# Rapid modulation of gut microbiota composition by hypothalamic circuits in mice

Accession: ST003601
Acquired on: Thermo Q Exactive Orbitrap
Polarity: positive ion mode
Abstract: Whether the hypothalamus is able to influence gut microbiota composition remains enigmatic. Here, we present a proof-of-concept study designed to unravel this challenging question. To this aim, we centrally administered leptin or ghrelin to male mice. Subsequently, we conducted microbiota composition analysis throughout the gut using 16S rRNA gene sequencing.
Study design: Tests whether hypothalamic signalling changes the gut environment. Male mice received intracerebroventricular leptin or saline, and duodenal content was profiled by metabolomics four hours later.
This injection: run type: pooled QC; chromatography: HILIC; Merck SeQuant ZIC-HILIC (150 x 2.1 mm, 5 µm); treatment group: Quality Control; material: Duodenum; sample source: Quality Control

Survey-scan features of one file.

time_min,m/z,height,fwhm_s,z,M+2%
0.16,79.9897,3.4e5,16,-,-
0.16,60.0810,3.0e5,19,-,-
0.32,62.0603,1.8e5,16,-,-
0.32,81.0418,8.9e4,30,-,-
0.38,130.1590,1.7e6,39,-,-
0.38,84.0807,1.4e6,13,-,-
0.38,116.0706,1.4e6,26,-,-
0.38,146.9803,1.2e6,26,-,-
0.38,165.0771,1.1e6,20,-,-
0.38,64.0160,7.8e5,43,1,-
0.38,79.9898,4.2e5,29,-,-
0.38,60.0447,3.4e5,20,-,-
0.38,60.0811,3.2e5,26,-,-
0.38,115.0695,3.0e5,23,-,-
0.38,92.0368,5.2e4,43,-,-
0.43,74.0965,1.0e6,20,-,-
0.43,94.0526,4.5e5,36,1,-
0.43,154.0611,3.7e4,33,-,-
0.43,400.3205,3.3e4,52,-,-
0.59,84.0807,1.5e6,37,-,-
0.59,105.0423,8.5e5,26,-,-
0.59,108.0682,5.9e5,46,-,-
0.59,60.0447,3.4e5,10,-,-
0.59,115.0696,3.1e5,23,-,-
0.59,74.0601,2.1e5,20,-,-
0.59,95.0636,5.3e4,56,-,-
0.59,744.5534,4.7e4,45,-,-
0.59,758.5682,4.1e4,43,-,-
0.65,226.1648,5.2e4,48,-,-
0.65,114.0620,4.1e4,20,-,-
0.65,768.5523,4.0e4,45,-,-
0.65,282.1194,3.8e4,46,-,-
0.65,283.1034,3.3e4,46,-,-
0.70,298.2737,1.7e5,13,-,-
0.70,83.0683,4.5e4,39,-,-
0.76,96.0637,4.2e5,36,-,-
0.76,441.3394,3.7e4,52,-,-
0.81,74.0965,8.5e5,13,-,-
0.81,81.0484,4.4e4,33,-,-
0.87,309.2422,1.2e6,13,-,-
0.87,634.5402,8.2e5,20,-,-
0.92,337.2734,1.1e6,10,-,-
0.92,369.3513,9.5e5,17,1,-
0.92,353.2684,8.8e5,10,-,-
0.92,372.3106,7.7e5,10,1,-
0.92,355.2841,7.1e5,13,-,-
0.92,279.2317,2.1e5,10,-,-
0.92,377.3233,1.1e5,63,-,-
0.92,200.1645,9.9e4,30,-,-
0.98,121.0649,1.6e6,14,-,-
0.98,324.2895,1.3e6,14,-,-
0.98,207.1592,1.1e6,27,-,-
0.98,99.0805,7.9e5,10,-,-
0.98,171.1492,7.8e5,17,-,-
0.98,102.0913,7.1e5,73,-,-
0.98,337.2369,6.6e5,14,-,-
0.98,351.2527,6.1e5,14,-,-
0.98,139.1118,5.5e5,10,-,-
0.98,180.1019,4.8e5,17,-,-
0.98,369.2632,4.2e5,27,-,-
0.98,300.2896,4.0e5,23,-,-
0.98,179.0638,3.7e5,17,-,-
0.98,118.0651,3.6e5,17,-,-
0.98,339.2529,3.6e5,10,-,-
0.98,321.2423,3.1e5,20,-,-
0.98,212.1281,3.1e5,10,-,-
0.98,210.1125,2.9e5,27,-,-
0.98,326.3052,2.8e5,14,-,-
0.98,335.2213,2.6e5,17,-,-
0.98,251.1851,2.4e5,20,-,-
0.98,295.2266,2.3e5,14,-,-
0.98,123.0804,1.9e5,24,-,-
0.98,239.1642,1.8e5,17,-,-
0.98,143.1067,1.8e5,14,-,-
0.98,170.1175,1.6e5,53,-,-
0.98,223.1692,1.0e5,14,-,-
0.98,280.2632,8.5e4,30,-,-
0.98,222.1488,6.6e4,40,-,-
1.03,261.1266,1.1e6,10,-,-
1.03,84.0574,9.4e5,17,-,-
1.03,60.0447,9.1e5,14,-,-
1.03,342.2384,6.6e5,10,-,-
1.03,273.1806,6.2e5,10,-,-
1.03,61.0399,5.3e5,14,-,-
1.03,424.3051,4.8e5,17,-,-
1.03,130.0499,4.5e5,17,-,-
1.03,291.1701,4.3e5,10,-,-
1.03,112.0757,2.8e5,49,-,-
1.03,372.2486,2.8e5,10,-,-
1.03,285.2167,2.6e5,30,-,-
1.03,520.3299,1.9e5,24,-,-
1.03,101.0710,1.5e5,17,-,-
1.03,144.0656,1.5e5,27,-,-
1.03,186.1489,1.3e5,27,-,-
1.03,172.1331,1.0e5,37,-,-
1.03,220.1331,1.0e5,10,-,-
1.09,210.1488,1.2e6,14,-,-
1.09,314.2070,3.0e5,13,-,-
1.09,277.1545,2.4e5,17,-,-
1.09,181.1334,2.3e5,20,-,-
